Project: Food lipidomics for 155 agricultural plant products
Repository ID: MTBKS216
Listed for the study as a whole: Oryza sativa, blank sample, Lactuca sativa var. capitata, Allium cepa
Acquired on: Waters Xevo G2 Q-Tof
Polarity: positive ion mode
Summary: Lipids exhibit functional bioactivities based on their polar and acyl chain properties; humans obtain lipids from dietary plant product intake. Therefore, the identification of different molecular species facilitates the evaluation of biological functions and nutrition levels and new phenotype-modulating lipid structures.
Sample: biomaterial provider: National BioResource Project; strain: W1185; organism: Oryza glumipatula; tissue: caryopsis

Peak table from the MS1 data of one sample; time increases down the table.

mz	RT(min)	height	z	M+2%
855.664	6.55	7.4e2	1	-
197.118	6.55	6.7e2	-	-
274.167	6.56	7.1e2	-	-
908.794	6.56	1.2e3	-	-
209.114	6.56	1.1e3	-	-
643.606	6.56	8.7e2	-	-
903.740	6.56	7.8e2	-	-
262.164	6.56	6.3e2	-	-
427.377	6.57	1.4e3	1	-
246.168	6.57	8.2e2	-	-
714.672	6.57	7.6e2	-	-
933.794	6.57	6.1e2	-	-
338.348	6.57	6.0e2	-	-
251.186	6.57	1.9e3	-	-
840.699	6.57	1.3e3	-	-
260.150	6.57	9.5e2	-	-
449.330	6.57	6.7e2	-	-
864.665	6.57	6.1e2	-	-
195.133	6.58	9.7e2	-	-
225.147	6.58	7.1e2	-	-
902.758	6.58	6.6e2	-	-
934.783	6.58	7.3e2	-	-
213.149	6.58	6.0e2	-	-
399.342	6.59	9.8e2	-	-
151.097	6.59	9.8e2	-	-
930.748	6.59	9.0e2	-	-
213.113	6.59	7.0e2	-	-
195.139	6.59	7.0e2	-	-
253.144	6.59	6.4e2	-	-
632.595	6.59	1.0e3	-	-
647.553	6.59	6.5e2	-	-
835.709	6.60	1.5e3	-	-
244.155	6.60	7.5e2	-	-
153.091	6.60	6.3e2	-	-
673.576	6.60	1.5e3	-	-
103.112	6.60	1.1e3	-	-
907.791	6.60	8.1e2	-	-
315.260	6.60	7.9e2	-	-
155.107	6.60	7.6e2	-	-
241.147	6.60	7.5e2	-	-
607.569	6.60	6.9e2	-	-
260.154	6.60	6.4e2	-	-
269.175	6.61	8.9e2	-	-
902.737	6.61	7.6e2	-	-
157.087	6.61	8.4e2	-	-
280.167	6.61	8.2e2	-	-
643.616	6.61	6.6e2	-	-
633.592	6.61	6.5e2	-	-
119.090	6.61	6.4e2	-	-
169.087	6.62	1.6e3	-	-
908.731	6.62	1.1e3	1	-
934.797	6.62	1.0e3	-	-
139.046	6.62	7.0e2	-	-
113.058	6.62	6.8e2	-	-
930.780	6.62	6.5e2	-	-
185.115	6.62	1.2e3	-	-
1026.809	6.62	8.6e2	-	-
444.404	6.62	8.4e2	-	-
934.705	6.62	7.8e2	-	-
269.250	6.62	6.2e2	-	-
832.248	6.62	1.5e3	-	-
171.150	6.62	1.1e3	-	-
413.267	6.62	9.8e2	-	-
907.764	6.62	7.0e2	-	-
225.114	6.62	6.7e2	-	-
954.799	6.63	1.3e3	-	-
195.122	6.63	9.4e2	-	-
139.050	6.64	7.2e2	-	-
414.264	6.64	6.4e2	-	-
878.720	6.64	5.9e2	-	-
953.795	6.65	1.0e3	-	-
834.242	6.65	8.7e2	-	-
262.162	6.65	6.5e2	-	-
877.736	6.66	8.7e2	-	-
187.099	6.66	6.0e2	-	-
1029.762	6.67	1.6e3	1	30
916.788	6.67	1.1e3	-	-
288.181	6.67	8.4e2	-	-
155.107	6.67	7.3e2	-	-
906.782	6.67	1.0e3	-	-
919.739	6.67	9.6e2	-	-
449.343	6.67	7.3e2	-	-
225.154	6.67	6.9e2	-	-
655.607	6.68	1.8e3	-	-
155.110	6.68	7.3e2	-	-
933.708	6.68	6.2e2	-	-
211.103	6.68	6.1e2	-	-
856.670	6.69	7.9e2	1	-
195.133	6.69	6.7e2	-	-
251.189	6.70	1.8e3	-	-
420.318	6.70	1.5e3	-	-
918.730	6.70	1.0e3	-	-
213.110	6.70	6.8e2	-	-
851.679	6.71	1.1e3	-	-
197.118	6.71	8.9e2	-	-
123.082	6.71	8.5e2	-	-
1050.810	6.71	7.7e2	-	-
205.088	6.72	7.4e2	-	-
309.231	6.72	7.2e2	-	-
195.127	6.72	7.0e2	-	-
517.297	6.72	6.3e2	-	-
654.612	6.72	1.4e3	-	-
225.114	6.72	6.5e2	-	-
207.158	6.72	6.5e2	-	-
909.698	6.72	1.1e3	-	-
847.736	6.72	1.0e3	-	-
267.154	6.72	7.0e2	-	-
863.681	6.72	6.4e2	-	-
199.166	6.73	9.7e2	-	-
302.197	6.73	8.0e2	-	-
187.094	6.73	7.6e2	-	-
143.070	6.73	7.2e2	-	-
852.685	6.73	9.4e2	-	-
165.092	6.73	7.2e2	-	-
115.074	6.73	7.2e2	-	-
255.160	6.73	6.8e2	-	-
889.767	6.74	1.9e3	-	-
859.720	6.74	1.2e3	-	-
851.666	6.74	1.1e3	-	-
255.120	6.74	6.6e2	-	-
399.339	6.74	1.1e3	1	-
246.168	6.74	6.1e2	-	-
519.294	6.74	6.1e2	-	-
139.119	6.74	5.9e2	-	-
428.383	6.75	9.5e2	-	-
190.959	6.75	1.5e3	-	-
195.124	6.75	1.2e3	-	-
371.311	6.75	9.3e2	-	-
179.107	6.75	7.0e2	-	-
139.049	6.76	9.4e2	-	-
260.153	6.76	8.4e2	-	-
167.108	6.76	8.1e2	-	-
726.626	6.76	6.8e2	-	-
213.115	6.76	6.6e2	-	-
167.033	6.76	6.5e2	-	-
866.780	6.76	6.5e2	-	-
211.098	6.76	6.0e2	-	-
858.726	6.76	1.7e3	-	-
169.079	6.76	1.5e3	-	-
183.104	6.76	1.2e3	-	-
213.149	6.76	9.9e2	-	-
205.084	6.76	9.2e2	-	-
201.113	6.76	8.1e2	-	-
255.156	6.76	7.8e2	-	-
847.721	6.76	1.4e3	-	-
773.275	6.76	1.3e3	-	-
863.664	6.76	1.0e3	-	-
893.725	6.76	6.4e2	-	-
772.274	6.77	1.5e3	-	-
169.090	6.77	1.4e3	-	-
157.093	6.77	8.1e2	-	-
225.118	6.77	7.3e2	-	-
129.103	6.77	1.3e3	-	-
774.269	6.77	1.3e3	-	-
195.136	6.77	8.5e2	-	-
269.248	6.77	6.9e2	-	-
251.187	6.78	1.6e3	-	-
185.118	6.78	6.0e2	-	-
865.772	6.78	1.2e3	-	-
229.144	6.78	9.0e2	-	-
517.289	6.78	8.6e2	-	-
205.089	6.78	8.3e2	-	-
267.133	6.78	6.7e2	-	-
652.661	6.79	1.8e3	1	-
699.590	6.79	8.5e2	-	-
913.722	6.79	8.3e2	-	-
413.256	6.79	7.6e2	-	-
911.760	6.79	7.4e2	-	-
255.198	6.79	6.7e2	-	-
399.347	6.79	1.5e3	-	-
919.741	6.79	1.2e3	-	-
936.720	6.79	6.7e2	-	-
171.108	6.79	6.6e2	-	-
199.168	6.79	6.6e2	-	-
860.738	6.79	6.0e2	-	-
547.511	6.80	9.8e2	-	-
444.402	6.80	6.8e2	-	-
906.765	6.80	1.7e3	1	-
114.092	6.80	7.3e2	-	-
371.312	6.80	7.1e2	-	-
169.087	6.80	1.9e3	-	-
863.761	6.80	8.2e2	-	-
139.044	6.80	8.0e2	-	-
589.516	6.80	6.8e2	-	-
917.779	6.80	6.1e2	1	-
251.185	6.81	1.7e3	-	-
862.744	6.81	1.2e3	-	-
195.122	6.81	8.8e2	-	-
933.785	6.81	7.0e2	-	-
102.091	6.81	6.7e2	-	-
227.127	6.81	1.7e3	-	-
285.169	6.81	9.1e2	-	-
197.116	6.81	6.7e2	-	-
227.200	6.81	6.4e2	-	-
183.105	6.82	1.2e3	-	-
255.162	6.82	8.5e2	-	-
896.741	6.82	7.5e2	-	-
925.691	6.82	6.7e2	-	-
157.087	6.82	6.4e2	-	-
153.091	6.82	6.4e2	-	-
906.778	6.83	1.3e3	-	-
171.145	6.83	1.1e3	-	-
719.682	6.83	9.5e2	-	-
195.134	6.83	7.1e2	-	-
253.145	6.83	7.0e2	-	-
738.643	6.83	7.0e2	-	-
371.315	6.84	6.8e2	-	-
702.693	6.84	6.0e2	-	-
862.756	6.84	1.1e3	-	-
171.149	6.87	1.4e3	-	-
420.321	6.87	1.2e3	-	-
420.313	6.88	1.5e3	-	-
103.114	6.88	9.6e2	-	-
311.291	6.88	7.6e2	-	-
902.797	6.88	6.9e2	-	-
880.759	6.88	6.2e2	-	-
854.727	6.89	8.9e2	-	-
115.078	6.89	7.6e2	-	-
1006.833	6.89	7.2e2	-	-
895.734	6.90	1.5e3	-	-
199.099	6.90	8.4e2	-	-
902.763	6.90	6.6e2	-	-
823.735	6.90	6.4e2	-	-
892.786	6.91	1.8e3	-	-
909.703	6.91	1.2e3	-	-
858.763	6.92	1.1e3	-	-
1058.808	6.92	1.1e3	-	-
951.775	6.92	7.3e2	-	-
1026.816	6.93	1.5e3	-	-
864.745	6.93	1.3e3	-	-
909.690	6.93	1.3e3	-	-
853.740	6.93	1.1e3	-	-
920.742	6.96	1.1e3	-	-
129.104	6.96	1.0e3	-	-
956.831	6.96	9.9e2	-	-
894.698	6.96	8.9e2	-	-
879.741	6.96	8.4e2	-	-
955.817	6.96	7.8e2	1	109
919.762	6.97	1.8e3	-	-
919.721	6.97	1.8e3	-	-
129.108	6.97	1.3e3	-	-
103.113	6.97	9.7e2	-	-
413.264	6.97	8.4e2	-	-
937.741	6.97	7.8e2	-	-
157.086	6.97	7.8e2	-	-
958.806	6.97	7.5e2	-	-
921.753	6.98	1.3e3	1	-
183.107	6.98	6.6e2	-	-
171.144	6.99	1.0e3	-	-
922.736	6.99	7.3e2	-	-
444.396	7.00	7.3e2	-	-
942.810	7.00	7.3e2	-	-
928.788	7.00	6.8e2	-	-
225.109	7.00	6.5e2	-	-
935.698	7.00	6.3e2	1	-
720.640	7.00	8.9e2	-	-
267.156	7.00	8.1e2	-	-
123.081	7.00	7.8e2	-	-
227.207	7.00	6.5e2	-	-
293.194	7.00	6.5e2	-	-
171.102	7.00	6.2e2	-	-
918.790	7.01	1.3e3	-	-
169.085	7.01	1.1e3	-	-
896.763	7.01	6.4e2	-	-
937.722	7.01	8.7e2	-	-
187.100	7.02	6.9e2	-	-
213.147	7.02	6.6e2	-	-
288.181	7.02	6.2e2	-	-
861.746	7.02	1.0e3	-	-
866.783	7.02	9.6e2	-	-
736.661	7.02	9.0e2	-	-
197.117	7.02	8.4e2	-	-
185.118	7.02	7.6e2	-	-
213.113	7.02	7.3e2	-	-
171.151	7.03	1.1e3	-	-
900.797	7.03	9.1e2	-	-
413.270	7.03	7.3e2	-	-
225.114	7.03	6.2e2	-	-
237.165	7.03	6.3e2	-	-
861.717	7.03	8.5e2	-	-
229.147	7.03	8.2e2	-	-
157.084	7.03	7.7e2	-	-
153.088	7.03	6.4e2	-	-
932.801	7.04	1.2e3	-	-
942.812	7.04	1.0e3	1	-
211.132	7.04	1.3e3	-	-
139.048	7.04	8.4e2	-	-
517.297	7.04	6.6e2	-	-
867.786	7.05	1.2e3	-	-
919.718	7.05	9.2e2	-	-
139.076	7.05	6.3e2	-	-
420.321	7.05	1.5e3	-	-
155.106	7.05	9.8e2	-	-
309.229	7.05	8.3e2	-	-
895.768	7.05	8.3e2	-	-
213.110	7.05	6.8e2	-	-
129.103	7.06	1.4e3	-	-
115.076	7.06	1.2e3	-	-
195.128	7.06	7.8e2	-	-
274.169	7.07	6.7e2	-	-
911.714	7.07	1.5e3	-	-
251.187	7.08	1.8e3	-	-
427.384	7.08	1.3e3	-	-
895.737	7.08	1.6e3	-	-
1039.761	7.08	1.4e3	1	-
183.104	7.08	1.2e3	-	-
1036.828	7.08	6.3e2	-	-
227.129	7.09	1.9e3	-	-
880.757	7.09	1.7e3	-	-
660.631	7.09	1.6e3	-	-
1039.777	7.09	1.4e3	1	-
894.778	7.09	7.2e2	-	-
280.167	7.09	8.1e2	-	-
829.706	7.09	7.4e2	-	-
207.162	7.09	6.6e2	-	-
947.791	7.09	6.4e2	-	-
900.774	7.09	6.0e2	-	-
697.649	7.10	1.3e3	-	-
399.346	7.10	1.2e3	-	-
409.373	7.10	9.4e2	-	-
171.153	7.10	9.3e2	-	-
229.145	7.10	8.1e2	-	-
885.699	7.10	8.1e2	-	-
244.153	7.10	6.6e2	-	-
921.756	7.11	1.8e3	1	-
798.732	7.11	1.4e3	-	-
908.256	7.11	1.3e3	-	-
957.819	7.11	1.2e3	-	-
905.791	7.11	9.9e2	-	-
958.838	7.11	7.5e2	-	-
338.342	7.11	6.9e2	-	-
871.726	7.11	6.8e2	-	-
251.127	7.11	6.4e2	-	-
427.377	7.12	1.9e3	-	-
919.798	7.12	1.2e3	1	-
153.092	7.12	7.8e2	-	-
869.736	7.12	1.4e3	-	-
661.635	7.12	9.9e2	-	-
199.168	7.12	9.8e2	-	-
185.118	7.12	7.0e2	-	-
860.715	7.12	6.6e2	-	-
201.113	7.12	6.0e2	-	-
906.242	7.13	1.8e3	-	-
698.664	7.13	9.5e2	-	-
151.099	7.13	8.2e2	-	-
897.759	7.13	8.0e2	-	-
114.093	7.13	7.5e2	-	-
229.106	7.13	6.6e2	-	-
696.649	7.13	1.8e3	-	-
103.114	7.13	7.2e2	-	-
870.726	7.13	6.2e2	-	-
262.166	7.13	6.0e2	-	-
931.811	7.14	1.2e3	-	-
794.621	7.14	9.3e2	-	-
958.811	7.14	8.2e2	-	-
957.792	7.14	7.0e2	-	-
167.108	7.14	6.9e2	-	-
928.804	7.14	6.1e2	-	-
934.814	7.15	9.7e2	-	-
896.730	7.16	1.3e3	-	-
855.736	7.16	1.1e3	1	-
171.102	7.16	7.9e2	-	-
393.282	7.16	6.7e2	-	-
420.313	7.18	8.9e2	-	-
875.757	7.18	6.9e2	-	-
927.775	7.19	1.4e3	-	-
409.381	7.19	9.3e2	-	-
855.681	7.19	6.5e2	-	-
898.769	7.19	6.1e2	-	-
656.630	7.21	1.8e3	-	-
897.744	7.21	1.3e3	-	-
917.716	7.21	1.3e3	-	-
1008.850	7.21	1.1e3	-	-
860.751	7.21	6.1e2	-	-
889.762	7.22	1.5e3	-	-
933.703	7.22	9.5e2	-	-
197.119	7.22	6.9e2	-	-
195.122	7.22	6.5e2	-	-
837.663	7.23	1.3e3	-	-
896.750	7.23	1.2e3	-	-
921.813	7.23	8.7e2	-	-
818.611	7.23	7.9e2	-	-
955.801	7.23	7.2e2	1	-
904.785	7.23	6.6e2	-	-
846.293	7.24	1.8e3	1	45
931.790	7.24	8.8e2	-	-
959.832	7.24	7.5e2	-	-
818.628	7.26	1.4e3	-	-
882.771	7.26	1.3e3	1	-
213.113	7.26	8.2e2	-	-
195.101	7.26	6.3e2	-	-
309.223	7.27	9.7e2	-	-
444.402	7.27	8.4e2	-	-
237.170	7.27	6.7e2	-	-
643.578	7.27	6.2e2	-	-
836.663	7.27	1.8e3	-	-
420.321	7.27	1.5e3	-	-
903.789	7.27	1.1e3	-	-
881.764	7.27	1.0e3	-	-
958.834	7.27	8.1e2	-	-
